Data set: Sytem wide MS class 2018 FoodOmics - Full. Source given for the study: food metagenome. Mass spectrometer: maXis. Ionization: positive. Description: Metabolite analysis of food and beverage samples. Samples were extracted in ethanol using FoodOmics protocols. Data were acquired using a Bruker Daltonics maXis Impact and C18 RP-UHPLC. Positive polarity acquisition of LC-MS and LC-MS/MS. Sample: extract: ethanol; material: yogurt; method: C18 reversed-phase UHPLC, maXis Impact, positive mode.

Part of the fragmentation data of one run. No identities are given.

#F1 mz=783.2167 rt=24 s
{"peaks": [[127.037, 5], [145.051, 22], [163.060, 100], [325.113, 38], [326.122, 4], [343.123, 11]]}

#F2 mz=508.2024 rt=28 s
{"peaks": [[120.082, 100], [121.085, 8], [149.061, 6], [166.086, 74], [167.090, 14]]}

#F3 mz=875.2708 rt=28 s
{"peaks": [[353.086, 5], [362.097, 100], [363.098, 12], [533.158, 9], [533.656, 7]]}

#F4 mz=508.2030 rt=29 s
{"peaks": [[120.082, 100], [121.085, 10], [166.087, 77], [167.091, 9]]}

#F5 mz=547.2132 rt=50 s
{"peaks": [[144.083, 4], [146.060, 20], [188.071, 100], [189.075, 21], [205.098, 19], [206.100, 5], [365.106, 21]]}

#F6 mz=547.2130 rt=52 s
{"peaks": [[144.079, 5], [146.061, 12], [188.071, 100], [189.076, 20], [205.098, 18], [206.101, 5], [365.104, 24]]}

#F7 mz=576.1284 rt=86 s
{"peaks": [[105.034, 14], [192.035, 21], [210.045, 41], [218.012, 18], [228.054, 20], [236.023, 51], [254.034, 100], [272.043, 25], [327.100, 27], [345.111, 25], [371.094, 11], [397.070, 40], [415.082, 82], [416.083, 16]]}

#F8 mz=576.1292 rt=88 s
{"peaks": [[105.034, 11], [192.033, 23], [210.044, 33], [218.012, 18], [228.054, 28], [236.023, 36], [254.033, 100], [272.043, 20], [327.101, 27], [345.111, 21], [371.093, 14], [397.071, 38], [415.082, 62], [416.084, 11]]}

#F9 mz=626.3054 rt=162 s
{"peaks": [[541.011, 12], [559.021, 4], [622.026, 6], [623.032, 100], [624.035, 26]]}

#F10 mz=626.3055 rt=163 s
{"peaks": [[384.271, 4], [541.005, 10], [559.020, 6], [623.032, 100], [624.034, 30]]}

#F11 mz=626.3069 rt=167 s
{"peaks": [[384.271, 9], [540.012, 4], [541.007, 15], [559.020, 5], [622.031, 7], [623.032, 100], [624.035, 25]]}

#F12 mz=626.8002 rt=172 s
{"peaks": [[175.117, 5], [365.101, 5], [385.255, 14], [476.993, 5], [478.988, 5], [513.310, 5], [540.006, 5], [541.013, 7], [542.010, 8], [622.010, 5], [623.031, 62], [624.037, 100], [625.032, 14]]}

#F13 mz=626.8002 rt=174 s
{"peaks": [[84.044, 5], [101.072, 7], [167.083, 5], [175.117, 5], [183.152, 5], [369.143, 8], [385.254, 24], [477.990, 6], [513.319, 11], [541.018, 8], [542.006, 6], [623.030, 42], [624.034, 100], [625.033, 13]]}

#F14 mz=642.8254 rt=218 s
{"peaks": [[70.068, 4], [155.081, 17], [205.082, 9], [284.125, 5], [302.135, 100], [303.139, 15], [528.278, 8], [629.327, 4]]}

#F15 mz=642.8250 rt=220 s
{"peaks": [[70.066, 6], [127.086, 6], [155.082, 23], [205.081, 8], [269.120, 6], [284.124, 5], [302.135, 100], [303.139, 21], [401.212, 4], [528.282, 5]]}

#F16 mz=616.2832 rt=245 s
{"peaks": [[129.104, 35], [157.139, 34], [189.085, 33], [217.082, 38], [331.953, 26], [349.964, 29], [351.953, 34], [393.968, 38], [455.987, 49], [477.987, 42], [540.005, 100], [555.376, 45], [558.017, 59]]}

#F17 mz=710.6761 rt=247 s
{"peaks": [[197.129, 40], [198.126, 36], [215.140, 33], [226.119, 100], [243.134, 64], [339.202, 44], [371.193, 35], [468.247, 74], [626.789, 66], [627.289, 38], [675.777, 39], [677.316, 34], [678.014, 36], [710.676, 58]]}

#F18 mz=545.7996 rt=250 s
{"peaks": [[70.068, 15], [120.083, 25], [143.117, 28], [199.108, 32], [204.134, 35], [217.133, 100], [218.138, 19], [227.104, 84], [245.128, 37], [326.172, 52], [338.688, 15], [351.203, 48], [450.270, 16], [460.746, 19]]}

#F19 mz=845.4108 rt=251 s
{"peaks": [[183.149, 100], [184.153, 12], [188.071, 16], [205.097, 18], [211.144, 66], [212.147, 8], [268.164, 16], [318.183, 18], [355.197, 9], [415.234, 67], [416.237, 19], [743.368, 12], [743.868, 9], [845.412, 89]]}

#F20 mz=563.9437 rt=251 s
{"peaks": [[70.067, 10], [84.083, 6], [104.055, 6], [129.105, 7], [146.061, 28], [147.065, 6], [159.091, 20], [183.149, 61], [188.072, 100], [189.075, 11], [205.098, 27], [211.146, 11], [268.163, 9], [484.238, 6]]}

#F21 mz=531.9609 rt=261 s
{"peaks": [[70.068, 17], [120.082, 100], [129.102, 35], [141.102, 26], [169.100, 23], [186.125, 24], [217.134, 24], [218.138, 15], [219.149, 58], [227.105, 32], [245.129, 24], [246.180, 17], [247.145, 15], [326.170, 24]]}

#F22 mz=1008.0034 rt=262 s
{"peaks": [[183.150, 17], [205.096, 5], [211.144, 27], [212.102, 13], [309.155, 5], [318.181, 6], [325.189, 13], [415.235, 45], [416.237, 12], [422.237, 5], [535.324, 6], [950.960, 6], [951.459, 6], [1008.002, 100]]}

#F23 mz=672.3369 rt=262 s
{"peaks": [[70.068, 10], [129.104, 10], [146.059, 21], [159.092, 18], [183.149, 30], [188.071, 100], [189.076, 14], [205.098, 33], [211.142, 15], [212.104, 27], [309.156, 9], [318.182, 9], [325.186, 13], [415.232, 7]]}

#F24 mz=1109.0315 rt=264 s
{"peaks": [[183.149, 28], [211.144, 30], [212.102, 55], [316.151, 12], [318.182, 11], [415.234, 100], [416.237, 27], [422.244, 19], [527.246, 11], [546.273, 15], [950.958, 42], [951.462, 36], [951.962, 27], [1109.032, 56]]}

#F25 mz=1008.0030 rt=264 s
{"peaks": [[183.149, 16], [211.145, 15], [212.105, 7], [325.189, 10], [415.236, 47], [416.234, 14], [845.404, 7], [849.417, 6], [906.457, 9], [950.961, 7], [951.966, 6], [998.464, 7], [998.982, 8], [1007.998, 100]]}

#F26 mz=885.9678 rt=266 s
{"peaks": [[84.082, 7], [86.098, 9], [120.082, 9], [129.103, 14], [183.150, 44], [203.138, 10], [211.144, 38], [226.119, 8], [258.110, 19], [284.125, 11], [300.192, 100], [301.196, 20], [371.194, 8], [812.429, 10]]}

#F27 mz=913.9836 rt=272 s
{"peaks": [[86.098, 9], [157.134, 28], [183.149, 28], [185.129, 27], [203.139, 7], [211.145, 26], [284.126, 21], [298.213, 8], [300.191, 100], [301.195, 17], [397.208, 9], [413.239, 10], [625.320, 6], [843.433, 6]]}

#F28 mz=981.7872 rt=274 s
{"peaks": [[157.133, 13], [159.093, 14], [183.149, 57], [188.070, 24], [205.098, 41], [211.144, 51], [212.103, 23], [212.146, 16], [300.192, 33], [318.181, 14], [415.234, 100], [416.233, 26], [718.333, 16], [929.434, 14]]}

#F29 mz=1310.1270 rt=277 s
{"peaks": [[183.149, 11], [211.144, 16], [415.234, 69], [416.237, 16], [534.218, 16], [546.276, 9], [605.257, 30], [606.259, 11], [690.344, 18], [700.327, 7], [718.342, 47], [719.347, 14], [929.435, 8], [1310.126, 100]]}

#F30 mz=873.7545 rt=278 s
{"peaks": [[70.068, 20], [159.094, 17], [183.149, 50], [188.071, 100], [189.074, 17], [205.097, 54], [211.144, 63], [212.103, 36], [318.182, 20], [415.233, 83], [534.220, 26], [605.256, 34], [718.339, 49], [719.337, 18]]}

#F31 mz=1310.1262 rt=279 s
{"peaks": [[211.143, 14], [365.106, 13], [415.234, 67], [416.232, 20], [534.213, 14], [605.255, 34], [606.259, 12], [690.345, 17], [700.329, 11], [718.341, 43], [719.349, 26], [929.435, 11], [1139.578, 10], [1310.123, 100]]}

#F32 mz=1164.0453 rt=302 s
{"peaks": [[136.075, 38], [169.134, 23], [183.149, 39], [188.072, 21], [211.148, 39], [231.169, 29], [292.128, 22], [318.184, 21], [415.235, 100], [421.169, 21], [730.950, 32], [731.453, 27], [1151.697, 28], [1158.522, 29]]}

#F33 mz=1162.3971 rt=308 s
{"peaks": [[120.082, 62], [136.076, 100], [169.134, 67], [197.128, 51], [211.144, 37], [231.170, 66], [292.127, 51], [421.174, 42], [441.308, 62], [730.953, 74], [731.451, 64], [1094.673, 52], [1151.692, 99], [1152.696, 63]]}

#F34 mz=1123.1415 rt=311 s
{"peaks": [[120.082, 48], [136.076, 100], [169.133, 68], [197.128, 55], [211.146, 45], [213.161, 40], [231.169, 42], [310.213, 38], [415.235, 32], [421.172, 33], [441.311, 42], [730.952, 56], [731.455, 38], [744.074, 36]]}

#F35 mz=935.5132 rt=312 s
{"peaks": [[70.068, 28], [86.098, 19], [119.050, 19], [120.082, 61], [136.075, 100], [169.136, 34], [183.151, 30], [188.073, 26], [197.130, 22], [211.144, 28], [217.132, 29], [226.118, 22], [328.162, 22], [428.212, 19]]}

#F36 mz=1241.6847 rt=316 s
{"peaks": [[136.077, 86], [441.308, 100], [649.324, 84], [730.955, 73], [731.457, 82], [734.377, 79], [807.908, 82], [864.449, 86], [864.953, 96], [921.497, 81], [1131.072, 82], [1131.579, 95], [1151.693, 97], [1152.696, 67]]}

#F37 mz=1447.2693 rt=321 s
{"peaks": [[211.145, 42], [217.135, 52], [226.156, 46], [231.170, 47], [233.095, 39], [245.129, 44], [441.306, 83], [615.873, 38], [730.955, 100], [731.454, 83], [1094.680, 43], [1095.676, 32], [1151.699, 75], [1152.701, 63]]}

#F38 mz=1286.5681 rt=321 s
{"peaks": [[136.075, 63], [169.134, 53], [211.143, 54], [217.135, 99], [226.156, 73], [231.170, 78], [233.096, 82], [245.129, 80], [441.307, 88], [730.955, 100], [731.455, 81], [1094.674, 60], [1151.688, 91], [1152.693, 74]]}

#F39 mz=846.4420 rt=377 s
{"peaks": [[119.087, 63], [120.089, 17], [135.080, 29], [136.075, 6], [217.131, 5], [281.137, 17], [415.212, 44], [416.215, 15], [437.193, 100], [438.198, 11]]}

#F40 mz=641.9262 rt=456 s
{"peaks": [[89.062, 73], [102.069, 28], [124.078, 28], [133.087, 100], [144.078, 30], [166.090, 27], [177.112, 67], [188.104, 22], [289.160, 17], [333.193, 32], [377.220, 34], [385.257, 15], [419.221, 15], [639.411, 15]]}

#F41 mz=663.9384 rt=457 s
{"peaks": [[89.061, 59], [124.078, 26], [133.086, 78], [144.080, 26], [177.113, 29], [184.073, 100], [333.192, 33], [487.282, 28], [546.354, 39]]}

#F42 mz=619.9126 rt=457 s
{"peaks": [[89.062, 10], [133.087, 26], [144.078, 10], [177.112, 12], [331.951, 10], [393.970, 25], [413.976, 13], [415.973, 17], [455.988, 20], [475.995, 17], [477.990, 37], [540.005, 100], [541.008, 11], [558.016, 38]]}

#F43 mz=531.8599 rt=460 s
{"peaks": [[89.062, 55], [133.087, 83], [144.075, 62], [177.115, 100], [231.080, 27], [333.190, 38], [377.217, 65], [385.262, 36], [487.286, 36]]}

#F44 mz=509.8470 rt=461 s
{"peaks": [[89.062, 43], [133.088, 67], [177.113, 31], [211.040, 20], [333.191, 27], [367.316, 100], [377.213, 22]]}

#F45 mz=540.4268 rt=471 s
{"peaks": [[81.072, 4], [95.086, 4], [102.091, 9], [123.120, 9], [283.263, 42], [284.266, 9], [340.320, 100], [341.322, 39], [367.323, 13], [540.432, 26]]}

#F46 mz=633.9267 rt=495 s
{"peaks": [[133.086, 100], [184.074, 51], [221.140, 43], [333.187, 43], [377.211, 42]]}

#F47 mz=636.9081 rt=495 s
{"peaks": [[184.075, 22], [333.188, 10], [636.904, 100]]}

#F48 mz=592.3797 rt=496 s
{"peaks": [[86.098, 3], [89.062, 3], [133.088, 3], [144.076, 5], [177.112, 6], [184.073, 68], [185.074, 4], [289.163, 3], [333.185, 4], [589.376, 3], [592.378, 100]]}

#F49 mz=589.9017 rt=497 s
{"peaks": [[89.062, 11], [133.087, 13], [184.073, 100], [367.249, 11], [587.548, 39]]}

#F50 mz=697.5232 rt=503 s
{"peaks": [[353.267, 31], [354.271, 10], [365.106, 9], [367.246, 100], [368.249, 22]]}

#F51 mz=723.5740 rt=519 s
{"peaks": [[365.107, 7], [367.282, 49], [368.284, 11], [379.282, 100], [380.286, 26], [381.263, 4]]}

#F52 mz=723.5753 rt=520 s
{"peaks": [[184.076, 6], [365.103, 7], [367.283, 60], [368.288, 14], [379.281, 100], [380.285, 31], [381.269, 7]]}

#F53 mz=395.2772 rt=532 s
{"peaks": [[173.120, 14], [174.995, 5], [189.007, 5], [198.994, 3], [257.211, 15], [282.277, 4], [285.243, 4], [395.277, 100]]}

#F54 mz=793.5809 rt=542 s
{"peaks": [[395.277, 24], [396.280, 7], [421.292, 100], [422.295, 31], [423.296, 4]]}

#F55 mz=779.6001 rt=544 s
{"peaks": [[381.298, 10], [421.293, 100], [422.297, 27]]}

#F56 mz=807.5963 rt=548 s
{"peaks": [[409.293, 69], [410.295, 21], [421.293, 100], [422.295, 30], [423.292, 4]]}

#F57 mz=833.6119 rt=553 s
{"peaks": [[409.294, 20], [447.308, 100], [448.312, 31], [449.315, 5]]}

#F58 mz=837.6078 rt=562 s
{"peaks": [[271.190, 5], [293.171, 4], [299.224, 6], [321.201, 5], [423.308, 88], [424.311, 19], [435.309, 72], [436.312, 21], [437.287, 100], [438.291, 31], [439.300, 7]]}

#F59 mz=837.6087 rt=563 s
{"peaks": [[271.191, 4], [327.254, 6], [423.309, 41], [424.311, 9], [435.309, 16], [437.288, 100], [438.291, 29], [439.292, 5]]}

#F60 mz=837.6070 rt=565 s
{"peaks": [[264.270, 8], [299.225, 5], [327.254, 7], [349.234, 5], [423.308, 33], [424.312, 9], [435.308, 7], [437.288, 100], [438.291, 24], [439.296, 4], [492.479, 4]]}

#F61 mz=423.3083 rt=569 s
{"peaks": [[145.086, 7], [313.272, 15], [423.308, 100]]}

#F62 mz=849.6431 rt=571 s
{"peaks": [[423.308, 40], [424.313, 11], [449.324, 100], [450.328, 30]]}

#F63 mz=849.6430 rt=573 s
{"peaks": [[365.104, 6], [423.308, 34], [424.312, 8], [449.324, 100], [450.326, 33], [451.328, 6]]}

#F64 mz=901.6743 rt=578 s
{"peaks": [[449.324, 30], [450.326, 8], [475.340, 100], [476.343, 33], [477.349, 5]]}

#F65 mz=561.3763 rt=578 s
{"peaks": [[99.082, 5], [243.159, 19], [271.188, 6], [279.236, 4], [282.279, 6], [310.311, 5], [319.225, 34], [320.228, 9], [321.242, 5], [445.295, 13], [451.341, 9], [473.325, 22], [474.332, 8], [561.376, 100]]}

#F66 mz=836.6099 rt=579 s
{"peaks": [[238.252, 11], [256.263, 32], [257.266, 4], [274.273, 7], [476.482, 5], [494.494, 100], [495.498, 40], [496.500, 5], [512.504, 60], [513.509, 27], [514.510, 4]]}

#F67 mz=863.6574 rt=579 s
{"peaks": [[262.253, 8], [264.269, 6], [437.324, 62], [438.326, 19], [449.324, 100], [450.327, 28], [451.307, 7], [518.490, 8], [859.588, 6], [860.598, 6]]}

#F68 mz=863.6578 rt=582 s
{"peaks": [[262.255, 15], [264.271, 11], [265.272, 9], [365.097, 6], [413.266, 20], [414.266, 7], [437.325, 71], [438.331, 16], [449.325, 100], [450.329, 30], [451.302, 15], [475.341, 22], [518.499, 13], [859.595, 6]]}

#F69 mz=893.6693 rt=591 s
{"peaks": [[355.283, 5], [451.340, 35], [452.345, 12], [465.319, 100], [466.324, 29]]}

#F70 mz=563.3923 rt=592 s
{"peaks": [[127.112, 4], [243.160, 14], [271.188, 6], [282.278, 6], [293.209, 10], [310.311, 4], [321.241, 16], [419.280, 6], [447.312, 12], [453.354, 4], [475.339, 16], [476.338, 6], [477.356, 6], [563.393, 100]]}

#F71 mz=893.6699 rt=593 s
{"peaks": [[355.284, 5], [451.339, 28], [452.343, 9], [465.319, 100], [466.323, 30], [467.324, 4]]}

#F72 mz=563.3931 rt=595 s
{"peaks": [[127.112, 9], [243.158, 10], [271.190, 14], [282.280, 11], [299.226, 6], [310.310, 12], [321.240, 28], [322.247, 7], [447.310, 7], [453.357, 6], [475.340, 26], [476.344, 6], [477.357, 6], [563.393, 100]]}

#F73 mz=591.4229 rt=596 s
{"peaks": [[271.189, 11], [319.224, 22], [321.240, 11], [322.241, 5], [451.339, 17], [452.343, 6], [473.322, 27], [474.329, 5], [501.357, 5], [502.355, 4], [503.372, 6], [589.407, 91], [591.420, 100]]}

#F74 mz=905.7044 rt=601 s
{"peaks": [[451.339, 36], [452.342, 10], [477.355, 100], [478.359, 32], [479.360, 6]]}

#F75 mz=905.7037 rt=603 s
{"peaks": [[441.296, 29], [451.340, 34], [452.345, 10], [477.356, 100], [478.361, 25], [479.335, 11], [491.336, 27], [492.342, 4]]}

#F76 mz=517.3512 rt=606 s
{"peaks": [[215.130, 19], [237.111, 4], [263.234, 5], [369.297, 6], [407.317, 27], [408.320, 7], [429.298, 15], [430.295, 4], [517.350, 100]]}

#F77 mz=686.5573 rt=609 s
{"peaks": [[184.073, 22], [238.253, 13], [250.254, 100], [251.257, 17], [264.270, 10], [268.264, 16], [488.482, 5], [506.491, 10], [507.493, 5], [668.549, 7]]}

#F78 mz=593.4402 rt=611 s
{"peaks": [[184.073, 6], [261.221, 5], [271.191, 5], [295.223, 5], [299.222, 13], [313.273, 5], [335.258, 3], [421.295, 7], [449.324, 4], [505.388, 12], [506.391, 7], [590.412, 4], [591.422, 15], [593.438, 100]]}

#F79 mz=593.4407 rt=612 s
{"peaks": [[155.145, 4], [295.224, 5], [299.222, 12], [321.204, 3], [323.265, 3], [327.251, 2], [421.294, 6], [422.293, 3], [483.408, 3], [505.387, 10], [506.390, 5], [590.416, 4], [591.422, 12], [593.439, 100]]}

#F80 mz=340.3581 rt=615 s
{"peaks": [[82.067, 3], [86.098, 5], [88.077, 4], [102.093, 3], [116.107, 3], [125.001, 14], [130.123, 2], [184.073, 49], [185.076, 2], [236.238, 25], [237.241, 5], [264.268, 9], [340.358, 100]]}

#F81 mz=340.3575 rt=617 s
{"peaks": [[86.099, 6], [124.999, 26], [184.074, 100], [236.238, 53], [237.238, 6], [264.267, 18], [340.357, 32]]}

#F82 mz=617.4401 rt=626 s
{"peaks": [[155.144, 5], [299.222, 12], [319.224, 24], [320.229, 6], [321.238, 6], [393.969, 8], [445.293, 7], [475.993, 7], [477.989, 12], [529.385, 18], [530.390, 5], [540.006, 30], [558.016, 10], [617.439, 100]]}

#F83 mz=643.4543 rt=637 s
{"peaks": [[245.154, 9], [273.191, 9], [289.178, 8], [317.207, 16], [318.216, 5], [319.217, 6], [355.290, 5], [377.270, 5], [417.271, 5], [443.279, 6], [555.401, 9], [557.412, 6], [641.302, 5], [643.454, 100]]}

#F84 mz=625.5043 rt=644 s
{"peaks": [[327.253, 5], [393.970, 4], [477.987, 5], [540.005, 15], [558.017, 6], [622.029, 100], [622.474, 4], [623.031, 27]]}

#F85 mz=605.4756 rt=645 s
{"peaks": [[109.102, 6], [110.073, 5], [265.251, 4], [271.190, 4], [272.187, 5], [293.208, 17], [299.220, 7], [300.225, 5], [313.271, 5], [321.237, 6], [327.253, 8], [328.253, 6], [349.234, 7], [605.474, 100]]}

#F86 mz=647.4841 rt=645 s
{"peaks": [[104.046, 6], [146.057, 8], [148.087, 5], [184.077, 5], [293.210, 5], [319.224, 17], [321.239, 10], [327.254, 12], [445.296, 6], [447.308, 6], [531.399, 6], [557.420, 9], [645.469, 95], [647.483, 100]]}

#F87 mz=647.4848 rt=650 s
{"peaks": [[124.088, 17], [126.066, 8], [319.225, 16], [321.239, 5], [327.254, 6], [353.263, 6], [445.293, 8], [557.417, 12], [558.422, 6], [645.471, 100], [647.485, 51]]}

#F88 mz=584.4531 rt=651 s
{"peaks": [[99.082, 11], [135.118, 7], [243.160, 100], [244.163, 18], [265.253, 9], [297.206, 22], [298.211, 5], [355.286, 13], [381.298, 6], [409.330, 45], [410.336, 13], [437.363, 67], [438.365, 23], [439.378, 8]]}

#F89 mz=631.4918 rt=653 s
{"peaks": [[127.111, 8], [147.117, 5], [279.191, 5], [293.209, 8], [313.274, 9], [314.275, 5], [319.228, 17], [355.287, 9], [375.252, 15], [411.350, 5], [439.381, 51], [440.375, 10], [545.421, 8], [631.489, 100]]}

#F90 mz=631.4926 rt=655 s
{"peaks": [[261.225, 5], [293.212, 11], [313.277, 7], [319.227, 16], [320.234, 6], [339.286, 11], [355.281, 7], [439.378, 25], [440.383, 11], [467.405, 10], [468.411, 8], [545.412, 6], [629.477, 5], [631.489, 100]]}

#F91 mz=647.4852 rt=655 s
{"peaks": [[291.194, 19], [293.211, 9], [327.249, 5], [355.285, 12], [417.259, 6], [419.275, 5], [557.420, 10], [558.409, 5], [559.436, 6], [645.469, 100], [647.485, 97]]}
